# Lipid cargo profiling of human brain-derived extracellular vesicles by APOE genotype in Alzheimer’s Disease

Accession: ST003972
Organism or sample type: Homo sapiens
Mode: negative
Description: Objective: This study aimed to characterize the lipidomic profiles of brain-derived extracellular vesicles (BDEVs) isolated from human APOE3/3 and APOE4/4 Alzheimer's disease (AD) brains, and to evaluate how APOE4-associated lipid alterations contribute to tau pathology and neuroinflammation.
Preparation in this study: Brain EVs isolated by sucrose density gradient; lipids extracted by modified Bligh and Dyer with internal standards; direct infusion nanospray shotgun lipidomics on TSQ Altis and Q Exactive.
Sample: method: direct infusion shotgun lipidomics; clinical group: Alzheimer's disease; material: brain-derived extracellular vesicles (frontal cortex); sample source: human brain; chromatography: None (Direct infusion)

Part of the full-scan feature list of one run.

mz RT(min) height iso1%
629.558 0.03 5.5e5 -
752.554 0.03 1.9e5 -
909.640 0.03 9.8e4 -
827.562 0.04 2.6e5 -
753.565 0.05 1.6e5 -
782.495 0.05 1.4e5 -
754.577 0.05 1.3e5 -
821.490 0.05 1.2e5 -
884.572 0.05 1.0e5 -
750.507 0.06 1.3e5 -
834.489 0.06 1.0e5 -
875.931 0.06 9.0e4 -
627.561 0.07 2.2e6 39
723.518 0.07 3.2e5 -
630.562 0.07 3.1e5 26
857.542 0.07 2.0e5 -
760.552 0.07 1.8e5 -
585.435 0.07 1.2e5 -
878.523 0.07 1.1e5 -
892.646 0.07 1.1e5 -
803.544 0.07 1.1e5 -
742.501 0.07 1.1e5 -
736.530 0.07 1.0e5 -
799.567 0.07 9.7e4 -
656.512 0.07 9.4e4 -
599.529 0.08 2.3e6 39
571.498 0.08 1.0e6 -
818.490 0.08 6.4e5 62
740.501 0.08 3.4e5 -
821.569 0.08 2.9e5 -
802.998 0.08 2.4e5 -
862.610 0.08 1.4e5 -
729.565 0.08 1.4e5 -
889.567 0.08 1.2e5 -
699.480 0.08 9.6e4 -
780.591 0.09 1.4e5 -
826.679 0.09 1.1e5 -
751.511 0.09 9.9e4 -
798.554 0.10 1.6e5 -
828.566 0.10 9.2e4 -
879.609 0.10 2.7e5 -
592.950 0.10 1.3e5 -
907.536 0.10 8.9e4 -
834.623 0.11 4.2e5 55
888.670 0.11 3.8e5 55
701.533 0.11 3.4e5 -
846.641 0.11 2.5e5 -
797.567 0.11 2.4e5 -
745.560 0.11 1.6e5 -
895.554 0.11 1.1e5 -
845.631 0.11 1.0e5 -
769.519 0.11 1.0e5 -
810.565 0.12 4.2e5 58
876.672 0.12 3.2e5 -
875.659 0.12 2.1e5 -
901.546 0.12 1.5e5 -
974.790 0.12 9.9e4 -
662.504 0.12 9.1e4 -
864.651 0.13 4.0e5 -
858.661 0.13 4.0e5 -
602.520 0.13 3.8e5 -
728.563 0.13 3.4e5 -
794.602 0.13 3.1e5 -
873.680 0.13 1.7e5 -
915.645 0.13 1.5e5 -
858.625 0.13 1.2e5 -
820.548 0.13 1.2e5 -
790.504 0.13 1.2e5 -
737.511 0.13 1.2e5 -
559.954 0.13 1.1e5 -
799.531 0.13 1.1e5 -
658.527 0.13 1.0e5 -
823.630 0.13 1.0e5 -
875.613 0.13 1.0e5 -
824.503 0.13 9.7e4 -
842.529 0.13 9.4e4 -
854.503 0.13 9.3e4 -
875.679 0.13 8.9e4 -
851.640 0.15 1.3e5 -
677.493 0.15 1.1e5 -
804.994 0.15 9.3e4 -
772.530 0.16 2.6e5 -
652.481 0.16 1.2e5 -
866.506 0.16 1.0e5 -
609.951 0.17 1.6e5 -
843.632 0.17 1.1e5 -
619.919 0.17 1.0e5 -
762.567 0.17 3.2e5 -
942.810 0.17 1.8e5 -
860.542 0.17 1.4e5 -
760.488 0.17 1.2e5 -
889.577 0.17 1.2e5 -
789.528 0.17 1.0e5 -
901.629 0.17 1.0e5 -
832.645 0.17 9.2e4 -
792.556 0.18 3.0e5 -
905.659 0.18 2.0e5 -
823.567 0.18 1.1e5 -
903.609 0.18 9.8e4 -
819.617 0.18 9.7e4 -
